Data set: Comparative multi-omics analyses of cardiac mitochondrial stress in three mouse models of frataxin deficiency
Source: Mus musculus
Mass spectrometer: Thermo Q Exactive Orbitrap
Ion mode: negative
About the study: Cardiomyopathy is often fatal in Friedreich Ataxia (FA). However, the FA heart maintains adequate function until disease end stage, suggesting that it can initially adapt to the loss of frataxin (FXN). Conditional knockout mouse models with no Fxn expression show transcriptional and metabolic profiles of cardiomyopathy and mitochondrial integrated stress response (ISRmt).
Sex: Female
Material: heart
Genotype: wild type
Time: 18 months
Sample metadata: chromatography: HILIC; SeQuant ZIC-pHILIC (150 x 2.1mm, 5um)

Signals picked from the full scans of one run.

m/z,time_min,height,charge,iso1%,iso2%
181.091,13.33,2.5e4,-,-,-
327.114,13.33,2.2e4,-,-,-
128.039,13.33,1.8e4,-,-,-
106.023,13.33,1.8e4,-,-,-
284.268,13.33,1.8e4,-,-,-
222.077,13.33,1.6e4,-,-,-
622.080,13.35,1.6e5,1,19,-
154.087,13.35,6.0e4,-,-,-
429.020,13.35,4.1e4,-,-,-
94.981,13.35,3.0e4,-,-,-
498.941,13.35,3.0e4,-,-,-
736.987,13.35,2.6e4,-,-,-
596.916,13.35,2.2e4,-,-,-
570.104,13.35,1.6e4,-,-,-
378.981,13.38,1.3e5,-,-,-
476.958,13.38,9.5e4,-,-,-
341.025,13.38,7.2e4,-,-,-
639.011,13.38,5.1e4,-,-,-
199.001,13.38,5.1e4,-,-,-
118.041,13.38,3.4e4,-,-,-
149.036,13.38,2.9e4,-,-,-
825.076,13.38,2.9e4,-,-,-
213.186,13.38,2.6e4,-,-,-
431.036,13.38,2.5e4,-,-,-
202.026,13.38,2.4e4,-,-,-
617.029,13.38,2.4e4,-,-,-
644.062,13.38,2.4e4,-,-,-
138.039,13.38,2.2e4,-,-,-
454.977,13.40,9.8e4,-,-,-
541.034,13.40,5.0e4,-,-,-
163.018,13.40,3.1e4,-,-,-
144.045,13.40,2.2e4,-,-,-
164.994,13.40,1.8e4,-,-,-
182.997,13.42,6.4e4,-,-,-
536.068,13.42,5.3e4,-,-,-
146.009,13.42,2.4e4,-,-,-
117.075,13.42,2.2e4,-,-,-
128.040,13.42,2.1e4,-,-,-
183.102,13.42,1.9e4,-,-,-
134.943,13.42,1.8e4,-,-,-
150.001,13.44,3.4e4,-,-,-
359.004,13.44,3.3e4,-,-,-
485.099,13.44,2.6e4,-,-,-
114.030,13.44,2.5e4,-,-,-
281.004,13.44,2.2e4,-,-,-
357.070,13.46,2.9e4,-,-,-
387.081,13.46,2.4e4,-,-,-
128.010,13.48,2.2e4,-,-,-
349.054,13.50,4.0e4,-,-,-
137.987,13.50,3.9e4,-,-,-
280.013,13.50,3.8e4,-,-,-
254.913,13.50,3.3e4,-,-,-
416.966,13.50,2.5e4,-,-,-
191.010,13.50,1.6e4,-,-,-
177.055,13.50,1.6e4,-,-,-
263.475,13.52,1.3e5,-,-,-
467.044,13.52,9.2e4,-,-,-
293.486,13.52,6.7e4,-,-,-
170.997,13.52,2.4e4,-,-,-
185.155,13.52,1.7e4,-,-,-
231.006,13.52,1.6e4,-,-,-
211.097,13.52,1.6e4,-,-,-
742.068,13.55,1.0e5,1,29,-
296.008,13.55,9.0e4,-,-,-
552.107,13.55,4.5e4,-,-,-
274.872,13.55,3.8e4,-,-,-
625.947,13.55,3.4e4,-,-,-
166.022,13.55,1.9e4,-,-,-
244.985,13.55,1.8e4,-,-,-
292.915,13.55,1.8e4,-,-,-
235.046,13.55,1.5e4,-,-,-
587.979,13.57,5.5e4,1,31,-
603.964,13.57,2.7e4,-,-,-
252.490,13.57,2.4e4,-,-,-
163.061,13.57,2.1e4,-,-,-
263.976,13.59,2.6e4,-,-,-
316.044,13.59,2.4e4,-,-,-
507.993,13.59,2.1e4,-,-,-
434.864,13.59,1.8e4,-,-,-
276.109,13.59,1.5e4,-,-,-
527.970,13.61,3.6e4,-,-,-
346.948,13.61,2.0e4,-,-,-
415.036,13.63,5.8e4,-,-,-
336.887,13.63,3.7e4,-,-,-
564.063,13.63,2.8e4,-,-,-
128.040,13.63,1.8e4,-,-,-
119.039,13.63,1.5e4,-,-,-
326.973,13.65,4.7e4,-,-,-
422.026,13.65,4.3e4,-,-,-
198.959,13.65,3.2e4,-,-,-
304.991,13.65,2.9e4,-,-,-
125.900,13.65,2.2e4,-,-,-
310.988,13.65,1.7e4,-,-,-
195.041,13.65,1.5e4,-,-,-
306.940,13.67,1.4e5,1,13,-
228.996,13.67,5.7e4,-,-,-
135.035,13.67,4.2e4,-,-,-
200.056,13.67,2.1e4,-,-,-
112.012,13.67,1.7e4,-,-,-
89.046,13.67,1.7e4,-,-,-
143.054,13.67,1.7e4,-,-,-
193.062,13.67,1.7e4,-,-,-
114.030,13.70,2.7e4,-,-,-
117.075,13.70,1.9e4,-,-,-
110.044,13.70,1.8e4,-,-,-
157.011,13.70,1.7e4,-,-,-
175.036,13.70,1.7e4,-,-,-
152.986,13.72,1.3e5,-,-,-
261.073,13.72,3.2e4,-,-,-
207.004,13.72,2.0e4,-,-,-
187.015,13.72,1.8e4,-,-,-
140.072,13.72,1.7e4,-,-,-
150.001,13.74,3.9e4,-,-,-
272.000,13.74,3.8e4,-,-,-
243.062,13.74,3.0e4,-,-,-
213.186,13.74,2.2e4,-,-,-
196.025,13.74,1.7e4,-,-,-
222.077,13.74,1.6e4,-,-,-
131.054,13.76,2.0e4,-,-,-
181.091,13.76,1.8e4,-,-,-
239.140,13.76,1.5e4,-,-,-
286.033,13.78,3.7e4,-,-,-
135.024,13.78,3.6e4,-,-,-
247.166,13.78,2.5e4,-,-,-
244.985,13.78,2.1e4,-,-,-
113.027,13.78,1.7e4,-,-,-
211.097,13.78,1.6e4,-,-,-
710.124,13.80,4.5e4,1,55,-
121.041,13.80,2.9e4,-,-,-
198.077,13.80,2.0e4,-,-,-
205.025,13.80,1.7e4,-,-,-
113.049,13.80,1.6e4,-,-,-
125.061,13.80,1.6e4,-,-,-
177.055,13.82,1.6e4,-,-,-
731.103,13.84,1.0e5,1,21,-
655.109,13.84,3.7e4,-,-,-
753.084,13.84,3.3e4,-,-,-
733.078,13.84,2.4e4,-,-,-
623.123,13.84,2.4e4,-,-,-
229.046,13.84,2.0e4,-,-,-
152.072,13.84,1.8e4,-,-,-
169.098,13.84,1.8e4,-,-,-
402.011,13.84,1.8e4,-,-,-
282.029,13.86,6.4e4,-,-,-
829.080,13.86,4.4e4,-,-,-
219.051,13.86,2.3e4,-,-,-
635.101,13.86,2.0e4,-,-,-
747.070,13.86,1.9e4,-,-,-
304.078,13.86,1.5e4,-,-,-
247.057,13.89,4.1e4,-,-,-
150.001,13.89,3.5e4,-,-,-
649.092,13.89,2.7e4,-,-,-
119.025,13.89,2.4e4,-,-,-
201.077,13.89,1.9e4,-,-,-
183.102,13.89,1.7e4,-,-,-
213.026,13.89,1.6e4,-,-,-
207.066,13.89,1.5e4,-,-,-
129.030,13.91,5.1e4,-,-,-
121.040,13.91,3.2e4,-,-,-
157.025,13.91,1.8e4,-,-,-
112.982,13.91,1.5e4,-,-,-
158.127,13.93,2.8e4,-,-,-
213.150,13.93,2.2e4,-,-,-
165.040,13.95,8.2e4,-,-,-
190.036,13.95,5.6e4,-,-,-
152.002,13.95,4.6e4,-,-,-
173.009,13.95,1.7e4,-,-,-
298.931,13.97,3.0e4,-,-,-
119.025,13.97,2.0e4,-,-,-
300.541,13.99,6.5e4,-,-,-
118.998,13.99,5.6e4,-,-,-
403.555,13.99,4.2e4,-,-,-
554.123,13.99,2.5e4,-,-,-
602.090,14.01,6.0e4,-,-,-
393.008,14.01,2.5e4,-,-,-
137.940,14.01,2.1e4,-,-,-
235.046,14.01,1.7e4,-,-,-
313.004,14.04,4.5e4,-,-,-
98.967,14.04,4.3e4,-,-,-
154.975,14.04,3.9e4,-,-,-
282.963,14.04,2.0e4,-,-,-
100.012,14.04,1.8e4,-,-,-
119.039,14.04,1.7e4,-,-,-
181.014,14.04,1.7e4,-,-,-
143.054,14.04,1.6e4,-,-,-
444.032,14.06,2.7e4,-,-,-
284.911,14.06,2.5e4,-,-,-
137.072,14.06,1.8e4,-,-,-
183.103,14.06,1.8e4,-,-,-
89.002,14.06,1.6e4,-,-,-
114.936,14.08,8.1e4,-,-,-
121.041,14.08,3.0e4,-,-,-
236.023,14.10,4.3e4,-,-,-
401.060,14.10,1.8e4,-,-,-
687.050,14.12,1.3e5,-,-,-
303.083,14.12,6.8e4,-,-,-
588.075,14.12,6.3e4,-,-,-
260.976,14.12,4.2e4,-,-,-
254.913,14.12,3.7e4,-,-,-
154.928,14.12,3.5e4,-,-,-
